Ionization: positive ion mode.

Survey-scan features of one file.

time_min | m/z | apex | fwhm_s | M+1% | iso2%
0.70 | 223.982 | 4.3e2 | 4 | - | -
0.70 | 112.004 | 2.9e2 | 5 | - | -
0.70 | 254.936 | 2.5e2 | 4 | - | -
0.70 | 640.864 | 2.3e2 | 3 | - | -
0.70 | 382.919 | 2.0e2 | 3 | - | -
0.70 | 413.871 | 1.9e2 | 3 | - | -
0.70 | 638.868 | 1.9e2 | 3 | - | -
0.70 | 639.871 | 1.7e2 | 3 | - | -
0.70 | 224.986 | 1.6e2 | 4 | - | -
0.70 | 114.985 | 1.6e2 | 5 | - | -
0.70 | 268.941 | 1.6e2 | 3 | - | -
0.70 | 183.959 | 1.5e2 | 3 | - | -
0.70 | 384.920 | 1.5e2 | 2 | - | -
0.70 | 642.858 | 1.3e2 | 3 | - | -
0.70 | 670.820 | 1.2e2 | 3 | - | -
0.70 | 202.969 | 1.2e2 | 4 | - | -
0.70 | 672.816 | 1.1e2 | 3 | - | -
0.70 | 410.917 | 1.0e2 | 3 | - | -
0.70 | 383.922 | 1.0e2 | 3 | - | -
0.70 | 414.874 | 9.7e1 | 3 | - | -
0.70 | 112.965 | 9.3e1 | 5 | - | -
0.70 | 643.846 | 8.9e1 | 4 | - | -
0.70 | 412.915 | 8.3e1 | 2 | - | -
0.70 | 255.938 | 8.1e1 | 4 | - | -
0.71 | 109.996 | 7.9e2 | 3 | - | -
0.71 | 182.956 | 4.6e2 | 4 | - | -
0.71 | 200.967 | 3.0e2 | 4 | - | -
0.71 | 111.007 | 3.0e2 | 4 | - | -
0.71 | 140.957 | 2.9e2 | 4 | - | -
0.71 | 213.910 | 2.7e2 | 4 | - | -
0.71 | 184.955 | 1.6e2 | 5 | - | -
0.71 | 128.016 | 1.4e2 | 4 | - | -
0.71 | 151.031 | 1.2e2 | 4 | - | -
0.71 | 231.918 | 1.1e2 | 4 | - | -
0.71 | 201.971 | 1.0e2 | 4 | - | -
0.71 | 214.909 | 7.7e1 | 4 | - | -
0.72 | 671.814 | 1.1e2 | 3 | - | -
0.72 | 299.892 | 1.0e2 | 3 | - | -
0.75 | 320.856 | 5.8e2 | 2 | - | -
0.77 | 526.743 | 4.5e2 | 3 | - | -
0.77 | 778.624 | 1.5e2 | 3 | - | -
0.77 | 862.585 | 1.2e2 | 3 | - | -
0.77 | 1200.414 | 9.9e1 | 3 | - | -
0.77 | 510.770 | 9.4e1 | 3 | - | -
0.78 | 442.783 | 3.2e2 | 3 | - | -
0.78 | 274.866 | 3.2e2 | 3 | - | -
0.78 | 528.738 | 2.0e2 | 3 | - | -
0.78 | 794.589 | 1.9e2 | 3 | - | -
0.78 | 694.665 | 1.6e2 | 3 | - | -
0.78 | 964.515 | 1.3e2 | 4 | 28 | -
0.78 | 1032.496 | 1.1e2 | 3 | - | -
0.78 | 1034.484 | 8.0e1 | 2 | - | -
0.79 | 290.835 | 2.7e3 | 3 | - | -
0.79 | 542.714 | 1.4e3 | 3 | 10 | 50
0.79 | 458.755 | 1.1e3 | 3 | - | -
0.79 | 292.839 | 8.9e2 | 4 | - | -
0.79 | 460.756 | 5.1e2 | 3 | - | -
0.79 | 632.633 | 2.5e2 | 2 | - | -
0.79 | 374.800 | 2.3e2 | 3 | - | -
0.79 | 626.673 | 2.2e2 | 3 | - | -
0.79 | 710.638 | 2.1e2 | 4 | - | -
0.79 | 546.715 | 1.8e2 | 5 | - | -
0.79 | 718.594 | 1.6e2 | 3 | - | -
0.79 | 878.553 | 1.6e2 | 3 | - | -
0.79 | 291.848 | 1.4e2 | 3 | - | -
0.79 | 190.908 | 1.2e2 | 3 | - | -
0.79 | 864.574 | 1.2e2 | 3 | - | -
0.79 | 294.841 | 1.2e2 | 2 | - | -
0.79 | 462.756 | 1.1e2 | 2 | - | -
0.79 | 954.505 | 8.4e1 | 3 | - | -
0.79 | 207.888 | 7.6e1 | 2 | - | -
0.80 | 206.873 | 1.6e3 | 2 | - | -
0.80 | 122.918 | 1.1e3 | 4 | - | -
0.80 | 208.879 | 5.9e2 | 4 | - | -
0.80 | 124.921 | 2.4e2 | 4 | - | -
0.80 | 464.717 | 1.7e2 | 2 | - | -
0.80 | 628.678 | 1.4e2 | 3 | - | -
0.80 | 532.697 | 9.7e1 | 2 | - | -
0.80 | 1050.461 | 7.6e1 | 4 | - | -
0.82 | 185.028 | 4.2e2 | 2 | - | -
0.82 | 105.110 | 1.4e2 | 2 | - | -
0.83 | 184.067 | 2.8e2 | 3 | - | -
0.83 | 446.748 | 1.4e2 | 4 | - | -
0.83 | 134.042 | 1.1e2 | 2 | - | -
0.84 | 305.128 | 1.6e2 | 4 | - | -
0.84 | 186.011 | 1.1e2 | 2 | - | -
0.85 | 130.043 | 5.1e2 | 4 | 11 | -
0.85 | 258.103 | 2.1e2 | 3 | - | -
0.85 | 148.052 | 6.6e2 | 2 | - | -
0.85 | 104.067 | 1.7e2 | 2 | - | -
0.85 | 102.052 | 1.6e2 | 3 | - | -
0.85 | 149.059 | 7.9e1 | 3 | - | -
0.86 | 147.071 | 2.7e2 | 5 | - | -
0.86 | 219.022 | 1.1e2 | 6 | - | -
0.91 | 293.055 | 4.1e2 | 2 | - | -
0.92 | 116.065 | 3.5e2 | 2 | - | -
0.92 | 193.065 | 1.3e2 | 2 | - | -
0.93 | 490.167 | 2.2e2 | 4 | - | -
0.93 | 1065.284 | 1.5e2 | 4 | 35 | -
0.94 | 543.116 | 1.0e3 | 2 | 21 | 16
0.94 | 382.071 | 7.4e2 | 6 | - | -
0.94 | 325.103 | 6.8e2 | 3 | - | -
0.94 | 383.069 | 5.8e2 | 6 | - | -
0.94 | 335.056 | 4.3e2 | 3 | 21 | -
0.94 | 145.046 | 2.7e2 | 3 | - | -
0.94 | 361.127 | 1.0e2 | 2 | - | -
0.94 | 523.171 | 1.0e2 | 2 | - | -
0.95 | 127.034 | 3.7e2 | 3 | 10 | -
0.95 | 276.112 | 3.4e2 | 3 | - | -
0.95 | 123.052 | 1.4e2 | 3 | - | -
0.95 | 163.056 | 1.3e2 | 3 | - | -
0.95 | 707.193 | 8.8e1 | 4 | - | -
0.96 | 348.058 | 8.7e2 | 2 | - | -
0.96 | 738.136 | 1.7e2 | 5 | 60 | -
0.96 | 484.101 | 1.3e2 | 3 | - | -
0.96 | 712.176 | 9.8e1 | 4 | 64 | -
0.96 | 514.112 | 8.6e1 | 4 | - | -
0.96 | 723.178 | 2.9e2 | 4 | 23 | 23
0.96 | 276.116 | 1.9e2 | 5 | - | -
0.96 | 576.086 | 1.1e2 | 5 | - | -
0.96 | 384.075 | 1.0e2 | 4 | - | -
0.96 | 541.120 | 7.9e1 | 3 | - | -
0.96 | 558.072 | 7.8e1 | 4 | - | -
0.97 | 396.028 | 8.6e1 | 9 | - | -
1.00 | 516.997 | 8.1e1 | 3 | - | -
1.01 | 118.084 | 1.0e2 | 4 | - | -
1.29 | 118.083 | 1.3e2 | 4 | 8 | -
1.30 | 349.065 | 1.7e2 | 3 | - | -
1.31 | 348.058 | 1.0e3 | 4 | - | -
1.31 | 161.086 | 8.3e1 | 3 | - | -
1.42 | 150.054 | 1.4e2 | 5 | - | -
1.43 | 133.030 | 9.0e1 | 5 | - | -
1.47 | 461.956 | 8.1e1 | 3 | - | -
1.48 | 169.007 | 2.7e2 | 3 | - | -
1.48 | 242.984 | 1.7e2 | 3 | - | -
1.48 | 222.056 | 1.0e2 | 3 | - | -
1.48 | 449.966 | 9.6e1 | 3 | - | -
1.48 | 462.973 | 8.4e1 | 3 | 48 | -
1.48 | 125.021 | 8.2e1 | 2 | - | -
1.49 | 322.078 | 1.1e2 | 5 | - | -
1.49 | 143.028 | 8.4e1 | 3 | - | -
1.50 | 337.080 | 2.6e2 | 4 | - | -
1.50 | 437.963 | 2.6e2 | 3 | - | -
1.51 | 393.973 | 2.8e2 | 3 | 18 | -
1.51 | 129.013 | 2.6e2 | 3 | 7 | -
1.51 | 138.998 | 2.4e2 | 3 | - | -
1.51 | 438.970 | 1.8e2 | 4 | - | -
1.51 | 111.005 | 9.1e1 | 3 | - | -
1.51 | 157.010 | 8.2e1 | 4 | - | -
1.68 | 165.049 | 2.7e2 | 8 | - | -
1.70 | 123.040 | 2.7e2 | 9 | 12 | -
1.81 | 643.150 | 9.1e1 | 4 | 29 | 16
1.82 | 322.075 | 2.4e2 | 4 | 26 | -
1.83 | 643.160 | 8.0e1 | 5 | - | -
1.84 | 332.126 | 1.9e2 | 3 | - | -
1.84 | 113.031 | 9.3e1 | 3 | - | -
1.88 | 182.072 | 5.9e2 | 3 | - | -
1.88 | 165.048 | 3.9e2 | 3 | - | -
1.88 | 613.146 | 3.6e2 | 3 | - | -
1.88 | 136.070 | 1.9e2 | 3 | - | -
1.88 | 123.041 | 7.8e1 | 3 | - | -
1.89 | 307.069 | 4.4e2 | 4 | 36 | -
1.89 | 484.105 | 1.4e2 | 3 | - | -
1.89 | 308.077 | 1.2e2 | 3 | - | -
1.89 | 289.969 | 9.8e1 | 3 | - | -
1.89 | 355.065 | 9.2e1 | 4 | - | -
1.89 | 346.045 | 1.1e2 | 3 | - | -
1.90 | 101.021 | 1.6e2 | 4 | - | -
1.92 | 170.040 | 7.7e1 | 3 | - | -
1.96 | 132.096 | 3.7e2 | 2 | - | -
1.96 | 348.062 | 2.7e2 | 2 | 15 | -
1.98 | 269.103 | 2.7e2 | 3 | - | -
1.99 | 136.058 | 2.5e2 | 3 | - | -
2.04 | 132.095 | 4.6e2 | 5 | - | -
2.05 | 152.054 | 9.0e1 | 3 | - | -
2.13 | 158.960 | 7.8e1 | 11 | - | -
2.16 | 229.149 | 1.3e2 | 3 | - | -
2.38 | 158.958 | 8.5e1 | 29 | - | -
2.55 | 120.074 | 5.6e2 | 3 | - | -
2.55 | 167.086 | 1.6e2 | 3 | - | -
2.55 | 121.080 | 7.9e1 | 3 | - | -
2.66 | 369.991 | 7.9e1 | 3 | 37 | -
2.73 | 219.130 | 9.5e1 | 2 | - | -
2.86 | 219.044 | 1.4e2 | 3 | - | -
2.93 | 474.160 | 3.3e2 | 3 | 20 | -
3.04 | 158.958 | 1.0e2 | 25 | - | -
3.13 | 157.078 | 8.5e1 | 5 | - | -
3.15 | 448.182 | 3.4e2 | 3 | - | -
3.20 | 188.064 | 4.4e2 | 4 | 19 | -
3.20 | 205.091 | 1.9e2 | 3 | - | -
3.27 | 561.232 | 1.0e2 | 2 | 37 | -
3.31 | 338.079 | 2.8e2 | 2 | 21 | -
3.43 | 158.959 | 9.7e1 | 8 | 12 | -
3.58 | 438.182 | 8.3e1 | 4 | - | -
3.60 | 580.124 | 1.5e2 | 4 | - | -
3.61 | 582.138 | 1.8e3 | 3 | 26 | 5
3.61 | 1161.272 | 1.8e2 | 3 | 73 | 24
3.61 | 563.123 | 1.2e2 | 2 | - | -
3.62 | 581.127 | 4.6e3 | 3 | - | -
3.62 | 603.119 | 9.0e1 | 5 | - | -
